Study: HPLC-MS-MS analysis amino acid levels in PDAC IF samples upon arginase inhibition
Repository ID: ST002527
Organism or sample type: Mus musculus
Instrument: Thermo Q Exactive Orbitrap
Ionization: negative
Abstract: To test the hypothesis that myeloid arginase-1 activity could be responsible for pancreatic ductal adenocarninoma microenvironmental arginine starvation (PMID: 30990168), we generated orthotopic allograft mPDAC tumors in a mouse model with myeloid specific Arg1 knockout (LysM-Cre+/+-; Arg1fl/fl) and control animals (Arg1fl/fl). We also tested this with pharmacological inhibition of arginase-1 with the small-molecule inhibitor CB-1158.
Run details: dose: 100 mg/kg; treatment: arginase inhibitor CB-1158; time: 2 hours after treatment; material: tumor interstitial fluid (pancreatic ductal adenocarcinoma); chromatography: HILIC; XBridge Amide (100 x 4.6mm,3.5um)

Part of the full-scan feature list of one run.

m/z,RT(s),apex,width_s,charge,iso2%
141.3645,604,3.6e5,10,-,-
140.9729,606,8.4e5,9,-,-
408.0033,606,1.1e5,14,-,-
156.0279,606,9.7e4,12,-,-
117.9758,606,7.2e4,12,-,-
460.9588,606,6.0e4,12,-,-
304.0182,607,2.1e5,19,-,-
419.3288,607,4.5e4,10,-,-
178.9729,609,5.6e5,36,-,-
125.0434,609,1.1e5,10,-,-
259.0224,609,1.1e5,16,-,-
247.0306,609,9.7e4,32,-,-
278.9864,609,9.2e4,28,-,-
66.0178,609,7.8e4,66,-,-
180.0880,609,7.6e4,6,-,-
265.0749,610,4.8e5,9,-,-
143.9916,610,2.9e5,22,-,-
120.0167,610,2.0e5,9,-,-
299.0063,610,1.8e5,71,-,-
121.0141,610,1.3e5,10,-,-
323.0448,610,1.3e5,7,-,-
222.0298,610,1.1e5,7,-,-
180.0382,610,1.1e5,47,-,-
303.0339,610,7.9e4,6,-,-
137.0278,610,5.9e4,6,-,-
215.0149,610,5.3e4,7,-,-
281.0518,610,5.0e4,4,-,-
267.0909,610,4.4e4,7,-,-
239.0164,610,4.2e4,22,-,-
257.0157,610,4.1e4,9,-,-
61.9882,612,7.3e5,7,-,-
99.0063,612,5.6e5,42,-,-
163.0736,612,4.0e5,15,-,-
154.0623,612,3.0e5,15,-,-
196.9943,612,2.9e5,9,-,-
380.9353,612,3.6e4,15,-,-
76.9702,612,3.6e4,13,-,-
121.0822,612,2.4e4,88,-,-
222.0150,613,5.1e5,35,-,-
233.0304,613,6.1e4,10,-,-
190.0357,613,4.4e4,10,-,-
423.9777,613,4.3e4,12,-,-
125.0246,613,4.2e4,107,-,-
110.0723,613,4.2e4,13,-,-
207.0512,613,3.3e4,12,-,-
298.9318,613,3.1e4,36,-,-
141.1957,613,3.0e4,9,-,-
227.0595,613,2.8e4,7,-,-
88.9360,613,2.8e4,72,-,-
218.1115,613,1.9e4,19,-,-
80.9172,613,1.9e4,85,-,-
122.0248,615,5.9e4,38,-,-
425.0811,615,5.2e4,13,-,-
319.9922,615,4.2e4,31,-,-
136.0996,615,3.1e4,16,-,-
168.9909,615,2.8e4,21,-,-
276.9498,615,2.5e4,51,-,-
426.9618,615,2.5e4,24,-,-
78.9593,616,3.2e5,12,-,-
119.9470,616,2.1e5,10,-,-
141.0640,616,1.3e5,7,-,-
174.0020,616,6.9e4,7,-,-
113.0551,616,5.7e4,128,-,-
140.8974,616,2.5e4,9,-,-
146.9658,618,2.2e5,10,-,-
215.0329,618,9.9e4,15,-,-
293.0286,618,8.1e4,9,-,-
121.9440,618,6.1e4,92,-,-
114.9363,618,5.7e4,10,-,-
137.0245,618,4.3e4,60,-,-
341.9744,618,3.8e4,24,-,-
125.9001,618,3.7e4,15,-,-
256.9612,618,3.3e4,15,-,-
140.9863,618,3.0e4,10,-,-
217.0299,618,2.8e4,32,-,-
119.0393,618,2.3e4,9,-,-
113.0487,618,2.1e4,25,-,-
158.9119,619,2.5e5,106,-,-
175.0013,619,9.4e4,94,-,-
171.0066,619,8.5e4,36,-,-
229.0119,619,7.2e4,41,-,-
169.8777,619,6.8e4,24,-,-
158.9393,619,5.2e4,16,-,-
124.9994,619,4.9e4,27,-,-
226.0124,619,4.2e4,9,-,-
74.9621,619,2.8e4,18,-,-
135.9455,619,2.2e4,12,-,-
182.0321,619,1.9e4,21,-,-
132.9530,621,1.8e5,9,-,-
140.9565,621,8.4e4,22,-,-
167.8777,621,7.0e4,95,-,-
212.9266,621,6.3e4,12,-,-
89.0017,621,6.1e4,42,-,-
268.9013,621,2.4e4,36,-,-
211.9309,621,2.2e4,12,-,-
156.9254,622,2.4e4,27,-,-
305.0692,622,2.2e4,12,-,-
136.9460,622,2.2e4,10,-,-
74.0249,624,6.6e5,25,-,-
114.9362,624,6.4e4,9,-,-
142.0158,624,2.9e4,42,-,-
171.8745,624,2.7e4,33,-,-
96.9221,624,1.9e4,25,-,-
89.0473,625,6.2e4,73,-,-
154.9283,625,5.0e4,129,-,-
184.9858,625,2.4e4,68,-,-
209.9894,625,2.3e4,70,-,-
235.9737,625,2.1e4,12,-,-
203.1039,625,2.0e4,15,-,-
158.9254,626,1.7e5,10,-,-
318.8582,626,6.8e4,10,-,-
274.1408,626,3.4e4,29,-,-
238.8918,626,2.7e4,13,-,-
119.0393,626,2.7e4,7,-,-
259.9707,626,2.6e4,35,-,-
191.1079,626,2.0e4,91,-,-
141.0375,628,6.0e4,18,-,-
340.8404,628,2.2e4,10,-,-
112.9880,628,2.1e4,124,-,-
303.0132,628,1.9e4,24,-,-
103.0400,629,9.0e5,18,-,-
140.0174,629,2.6e4,15,-,-
76.9702,629,2.1e4,91,-,-
213.9444,629,2.1e4,13,-,-
98.9718,631,5.6e5,19,-,-
78.9593,631,4.1e5,18,-,-
114.9363,631,5.5e4,11,-,-
445.1873,631,3.2e4,51,-,-
119.0315,631,2.7e4,9,-,-
100.0404,631,2.1e4,50,-,-
199.9676,631,2.0e4,30,-,-
156.9857,632,4.3e4,11,-,-
141.3652,632,3.8e4,13,-,-
323.0290,632,2.4e4,28,-,-
146.0250,632,2.1e4,87,-,-
121.9997,632,2.0e4,79,-,-
223.9968,634,3.1e4,88,-,-
217.9890,634,3.0e4,53,-,-
281.0311,634,2.1e4,29,-,-
208.9859,636,2.7e5,90,-,-
142.9986,636,2.1e5,24,-,-
173.0092,636,1.6e5,103,-,-
237.9888,636,1.2e5,56,-,-
210.9830,636,8.6e4,86,-,-
390.2947,636,2.3e4,110,-,-
269.2485,636,1.9e4,59,-,-
167.0211,637,2.1e4,12,-,-
89.0541,642,5.1e4,18,-,-
127.9989,643,2.1e4,83,-,-
324.0833,646,4.8e4,56,-,-
133.0090,646,2.8e4,27,-,-
142.9987,648,1.9e5,47,-,-
125.9002,648,5.0e4,35,-,-
227.9998,648,4.6e4,75,-,-
141.7999,648,3.4e4,24,-,-
178.8418,648,3.3e4,81,-,-
88.6350,648,3.1e4,20,-,-
89.4170,648,2.9e4,14,-,-
122.9854,648,2.6e4,58,-,-
186.1137,648,2.1e4,72,-,-
283.0286,648,1.8e4,20,-,-
98.9719,649,6.4e5,14,-,-
145.0144,649,7.1e4,91,-,-
323.0783,649,2.0e4,47,-,-
92.0346,651,9.7e4,54,-,-
89.0021,651,6.6e4,33,-,-
141.0636,651,6.2e4,56,-,-
141.0376,651,3.0e4,20,-,-
89.0545,652,5.3e4,34,-,-
89.0344,652,4.9e4,30,-,-
202.9874,652,2.8e4,79,-,-
89.0152,654,4.9e4,54,-,-
140.9972,654,4.4e4,31,-,-
119.0306,654,2.7e4,38,-,-
130.0824,654,2.2e4,73,-,-
157.0615,654,2.0e4,39,-,-
228.0644,655,3.8e4,50,-,-
243.0832,657,9.5e4,67,-,-
89.0151,657,4.7e4,35,-,-
88.8506,657,2.3e4,62,-,-
188.0202,657,2.2e4,108,-,-
88.9884,657,1.9e4,35,-,-
234.0983,657,1.9e4,35,-,-
103.0400,658,8.8e5,53,-,-
74.0249,660,6.1e5,20,-,-
156.9854,660,3.5e4,11,-,-
133.0093,660,3.0e4,32,-,-
121.0133,660,2.7e4,29,-,-
119.0728,660,2.6e4,12,-,-
119.0394,661,2.6e4,18,-,-
130.0925,661,2.5e4,61,-,-
96.9727,661,2.1e4,12,-,-
125.9002,663,5.1e4,20,-,-
177.9490,663,1.9e4,52,-,-
114.0561,664,8.0e5,20,-,-
168.0433,664,5.7e5,66,-,-
200.9859,664,2.0e4,55,-,-
119.0171,666,7.0e5,23,-,-
122.0248,666,5.6e4,41,-,-
121.0313,666,4.2e4,15,-,-
238.9117,666,3.9e4,50,-,-
140.9730,666,3.6e4,17,-,-
96.9221,666,2.0e4,37,-,-
134.8948,668,4.9e5,40,-,-
236.9160,668,3.6e4,61,-,-
133.0193,668,2.7e4,24,-,-
356.1040,668,2.7e4,27,-,-
117.9287,668,1.9e4,91,-,-
89.0476,669,7.1e4,56,-,-
133.0196,669,3.0e4,34,-,-
109.0043,669,2.5e4,100,-,-
89.0367,669,2.2e4,26,-,-
290.9039,669,2.1e4,46,-,-
158.9931,671,1.8e5,64,-,-
99.9715,671,4.0e4,62,-,-
220.0326,671,2.5e4,66,-,-
244.0844,671,1.9e4,32,-,-
125.9002,672,5.6e4,14,-,-
119.0727,672,2.6e4,8,-,-
100.9687,672,2.5e4,72,-,-
78.9593,674,2.3e5,8,-,-
178.9451,674,1.1e5,59,-,-
174.9471,674,6.7e4,88,-,-
135.8948,674,5.8e4,67,-,-
214.9222,674,4.0e4,40,-,-
169.0467,674,2.3e4,66,-,-
96.9601,674,1.9e4,46,-,-
74.0249,675,5.8e5,14,-,-
92.0346,675,1.1e5,50,-,-
132.9545,677,3.1e4,53,-,-
98.9719,678,9.0e5,24,-,-
280.0358,678,2.8e4,58,-,-
123.0565,678,2.4e4,103,-,-
296.9374,678,2.1e4,44,-,-
105.9604,678,2.1e4,53,-,-
266.0788,678,1.9e4,9,-,-
226.9965,680,5.4e5,85,-,-
134.8948,680,5.2e5,31,-,-
228.9934,680,1.8e5,85,-,-
176.9494,680,1.5e5,67,-,-
194.9466,680,8.4e4,88,-,-
218.0354,680,6.5e4,66,-,-
114.9363,680,6.2e4,73,-,-
89.0153,680,4.8e4,21,-,-
254.0154,680,4.5e4,76,-,-
268.7790,680,3.0e4,64,-,-
140.9982,680,3.0e4,21,-,-
132.9003,680,2.7e4,63,-,-
137.8920,680,2.2e4,56,-,-
137.0277,680,2.1e4,67,-,-
294.9418,680,1.9e4,61,-,-
119.0171,681,7.5e5,12,-,-
87.0091,681,3.5e5,82,-,-
340.0575,681,3.6e4,52,-,-
140.9864,681,3.2e4,11,-,-
234.9206,681,2.6e4,66,-,-
119.0392,683,2.7e4,26,-,-
132.9543,686,3.3e4,6,-,-
202.0264,687,2.7e4,37,-,-
203.0231,687,2.6e4,111,-,-
145.0872,687,2.2e4,76,-,-
89.0474,689,6.7e4,37,-,-
121.0137,689,2.6e4,47,-,-
119.0314,689,2.5e4,17,-,-
122.0856,690,4.6e5,150,-,-
180.8403,690,3.2e4,81,-,-
74.0249,692,5.8e5,33,-,-
176.8435,692,5.4e4,75,-,-
61.0202,692,3.8e4,15,-,-
132.9542,692,3.6e4,11,-,-
111.0200,693,4.6e5,77,-,-
173.0044,693,2.6e5,92,-,-
198.9087,693,9.3e4,14,-,-
201.1357,693,5.2e4,29,-,-
314.9803,693,4.4e4,64,-,-
270.7784,693,3.6e4,61,-,-
330.9559,693,3.5e4,23,-,-
328.9592,693,2.6e4,38,-,-
254.9740,693,2.3e4,12,-,-
194.9557,693,1.9e4,40,-,-
398.8251,693,1.9e4,12,-,-
98.9668,695,4.8e5,135,-,-
136.8917,695,1.5e5,70,-,-
236.0048,695,2.3e4,78,-,-
270.9349,695,2.3e4,41,-,-
98.9718,697,7.9e5,11,-,-
92.9280,697,1.9e5,122,-,-
288.9087,697,3.9e4,59,-,-
178.8436,697,3.5e4,57,-,-
156.9844,697,3.5e4,42,-,-
156.9857,697,3.0e4,18,-,-
140.9577,697,2.8e4,37,-,-
94.9251,698,1.1e5,166,-,-
122.0329,698,4.9e4,98,-,-
222.9680,698,2.4e4,29,-,-
61.0200,700,4.1e4,6,-,-
159.9924,700,2.9e4,100,-,-
140.9865,700,2.9e4,27,-,-
156.9255,700,2.0e4,50,-,-
151.0402,700,1.9e4,52,-,-
132.9546,701,3.7e4,12,-,-
60.0198,701,3.2e4,9,-,-
141.0767,701,3.0e4,97,-,-
86.0000,703,5.5e4,98,-,-
133.0196,703,2.3e4,17,-,-
61.9899,703,2.0e4,7,-,-
125.9003,704,5.6e4,27,-,-
148.0335,704,1.9e4,76,-,-
103.0400,706,8.2e5,33,-,-
135.0300,706,9.9e4,12,-,-
89.0346,706,5.8e4,10,-,-
89.0140,706,3.8e4,17,-,-
101.0244,707,6.9e5,67,-,-
167.0210,707,3.2e4,9,-,-
182.0320,707,1.9e4,19,-,-
89.0481,709,4.9e4,18,-,-
302.0998,709,4.1e4,23,-,-
192.0232,710,6.7e4,52,-,-
61.0203,710,3.9e4,15,-,-
133.0091,710,3.7e4,29,-,-
138.0565,710,2.1e4,46,-,-
156.0305,710,2.0e4,13,-,-
138.0490,711,1.7e5,19,-,-
154.0623,711,1.3e5,40,-,-
138.1038,711,7.7e4,32,-,-
138.0733,711,7.6e4,22,-,-
139.0979,711,3.2e4,29,-,-
178.0862,711,2.5e4,29,-,-
157.0618,711,2.3e4,31,-,-
89.0221,713,1.6e5,30,-,-
212.0260,713,1.1e5,29,-,-
276.1283,713,9.1e4,28,-,-
138.1109,713,8.9e4,7,-,-
139.0997,713,8.1e4,25,-,-
125.9003,713,4.7e4,10,-,-
138.0687,713,2.6e4,26,-,-
127.9986,713,2.5e4,12,-,-
236.0705,714,7.1e5,35,-,-
90.0279,714,6.5e5,47,-,-
195.0511,714,3.5e5,46,-,-
234.0813,714,3.3e5,28,-,-
147.0299,714,3.1e5,161,-,-
138.1369,714,1.8e5,13,-,-
196.0520,714,1.8e5,28,-,-
163.0736,714,1.5e5,46,-,-
138.0356,714,1.5e5,26,-,-
315.1502,714,1.3e5,19,-,-
296.0828,714,1.3e5,34,-,-
299.1763,714,1.3e5,23,-,-
135.0301,714,1.0e5,12,-,-
321.1597,714,7.5e4,31,-,-
138.0828,714,6.8e4,13,-,-
223.0710,714,6.4e4,32,-,-
89.0471,714,6.1e4,16,-,-
213.0857,714,5.9e4,25,-,-
137.7568,714,5.7e4,10,-,-
318.0739,714,5.6e4,29,-,-
238.0685,714,5.0e4,34,-,-
354.1061,714,5.0e4,31,-,-
229.0594,714,4.3e4,25,-,-
258.1176,714,4.2e4,28,-,-
131.0775,714,4.1e4,17,-,-
214.0233,714,4.0e4,32,-,-
274.0262,714,3.9e4,23,-,-
219.0934,714,3.5e4,14,-,-
136.0932,714,3.4e4,23,-,-
174.0701,714,3.4e4,25,-,-
277.1943,714,3.2e4,22,-,-
170.9024,714,3.0e4,65,-,-
375.1629,714,2.8e4,22,-,-
313.0582,714,2.3e4,29,-,-
141.0623,714,2.3e4,167,-,-
280.2363,714,2.1e4,83,-,-
88.0124,714,2.0e4,16,-,-
138.0877,716,5.0e5,12,-,-
138.0979,716,3.4e5,29,3,-
138.1007,716,1.8e5,32,-,-
89.0220,716,1.7e5,26,-,-
138.0810,716,6.8e4,10,-,-
198.0492,716,6.6e4,25,-,-
258.0521,716,3.1e4,20,-,-
119.0306,716,2.8e4,62,-,-
235.0670,716,2.8e4,19,-,-
334.0477,716,2.6e4,31,-,-
294.0289,716,2.5e4,22,-,-
235.0810,716,2.3e4,25,-,-
292.1653,716,2.0e4,25,-,-
108.0295,716,1.9e4,13,-,-
137.0965,717,6.8e5,29,1,-
137.3394,717,5.7e4,21,-,-
138.8535,717,5.6e4,8,-,-
131.0878,717,3.2e4,23,-,-
138.0991,719,5.4e5,26,-,-
138.0884,719,4.5e5,29,-,-
138.1123,719,1.2e5,18,-,-
137.9222,719,7.2e4,16,-,-
137.7581,719,5.4e4,12,-,-
136.0871,719,3.4e4,29,-,-
85.0082,719,3.0e4,50,-,-
187.1202,719,2.5e4,41,-,-
